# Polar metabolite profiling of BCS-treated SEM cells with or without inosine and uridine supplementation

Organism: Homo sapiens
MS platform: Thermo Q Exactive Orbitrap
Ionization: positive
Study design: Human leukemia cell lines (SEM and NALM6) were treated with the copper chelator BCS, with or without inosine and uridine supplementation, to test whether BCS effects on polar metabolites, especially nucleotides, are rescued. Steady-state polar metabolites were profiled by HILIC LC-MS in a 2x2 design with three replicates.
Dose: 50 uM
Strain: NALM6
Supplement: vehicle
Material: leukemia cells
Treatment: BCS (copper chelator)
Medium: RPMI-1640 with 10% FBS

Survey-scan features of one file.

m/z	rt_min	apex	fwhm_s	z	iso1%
459.073	8.97	6.8e5	31	1	22
463.088	8.97	5.4e5	18	1	23
313.143	8.97	4.3e5	189	-	-
184.008	8.97	4.3e5	33	-	-
128.071	8.97	1.9e5	73	-	-
680.479	8.97	1.8e5	38	-	-
414.104	8.97	1.3e5	12	-	-
462.111	8.97	1.2e5	10	-	-
366.125	8.97	1.1e5	7	-	-
275.134	8.99	1.1e6	13	-	-
302.086	8.99	5.7e5	17	-	-
762.592	8.99	3.4e5	94	-	-
97.028	8.99	2.1e5	9	-	-
462.092	8.99	1.6e5	13	-	-
106.086	8.99	1.5e5	20	-	-
214.032	8.99	1.4e5	18	-	-
188.055	8.99	1.3e5	7	-	-
172.072	8.99	1.1e5	13	-	-
166.086	8.99	1.1e5	13	-	-
378.069	8.99	1.0e5	8	-	-
708.488	9.01	1.2e5	14	-	-
733.555	9.01	1.2e5	17	-	-
450.005	9.01	1.1e5	9	-	-
325.043	9.01	1.1e5	6	-	-
269.099	9.03	1.1e6	234	1	23
212.043	9.03	9.5e5	13	-	-
365.121	9.03	6.9e5	21	-	-
721.506	9.03	3.0e5	144	1	54
460.203	9.03	2.4e5	87	-	-
178.159	9.03	2.2e5	89	-	-
84.056	9.03	2.2e5	22	-	-
277.150	9.03	1.8e5	21	-	-
491.032	9.03	1.7e5	15	-	-
193.159	9.03	1.6e5	159	-	-
602.156	9.03	1.4e5	17	-	-
298.068	9.03	1.2e5	14	-	-
301.052	9.05	4.4e5	38	-	-
337.040	9.05	4.2e5	15	-	-
331.065	9.05	2.4e5	23	-	-
256.094	9.05	1.9e5	24	-	-
535.182	9.05	1.7e5	9	-	-
350.088	9.05	1.7e5	8	-	-
457.303	9.07	3.7e5	340	-	-
450.018	9.07	3.4e5	21	-	-
703.573	9.07	2.1e5	35	-	-
811.602	9.07	2.1e5	65	-	-
273.119	9.07	1.9e5	15	-	-
436.108	9.07	1.6e5	20	-	-
358.367	9.07	1.0e5	7	-	-
461.358	9.09	9.4e5	37	-	-
608.088	9.09	8.2e5	15	1	26
238.092	9.09	2.0e5	24	-	-
410.373	9.09	1.8e5	228	-	-
965.098	9.09	1.7e5	14	-	-
200.164	9.09	1.5e5	28	-	-
172.141	9.09	1.1e5	18	-	-
138.091	9.09	1.1e5	6	-	-
320.108	9.11	5.3e5	17	-	-
166.063	9.11	2.2e5	8	-	-
308.098	9.11	2.2e5	39	-	-
482.405	9.11	1.6e5	58	-	-
718.573	9.11	1.1e5	12	-	-
329.048	9.11	9.6e4	9	-	-
260.053	9.13	6.1e5	14	-	-
423.127	9.13	4.1e5	20	-	-
297.134	9.13	1.9e5	54	-	-
400.254	9.13	1.7e5	127	-	-
185.092	9.13	1.6e5	28	-	-
170.096	9.13	1.4e5	7	-	-
155.107	9.13	1.0e5	8	-	-
320.061	9.15	8.6e5	35	-	-
204.087	9.15	5.8e5	18	-	-
335.058	9.15	4.8e5	23	-	-
148.056	9.15	3.1e5	16	-	-
198.149	9.15	1.8e5	32	-	-
295.211	9.15	1.6e5	8	-	-
168.065	9.15	1.5e5	33	-	-
277.199	9.15	1.2e5	6	-	-
784.582	9.15	1.2e5	17	-	-
350.326	9.15	9.4e4	8	-	-
324.058	9.17	5.8e5	13	-	-
138.055	9.17	3.5e5	16	-	-
274.092	9.17	1.8e5	18	-	-
735.571	9.17	1.8e5	78	-	-
323.060	9.17	1.8e5	55	-	-
270.148	9.17	1.5e5	33	-	-
410.129	9.17	1.4e5	36	-	-
325.112	9.17	1.3e5	8	-	-
630.069	9.17	1.3e5	8	-	-
184.082	9.18	8.3e5	35	-	-
615.153	9.18	7.4e5	13	1	29
276.118	9.18	4.9e5	26	-	-
444.134	9.18	1.2e5	14	-	-
131.162	9.20	2.6e5	89	-	-
412.088	9.20	2.4e5	25	-	-
490.176	9.20	2.3e5	26	-	-
758.567	9.20	1.9e5	54	-	-
188.092	9.20	1.8e5	88	-	-
184.090	9.20	1.4e5	18	-	-
364.056	9.20	1.2e5	8	-	-
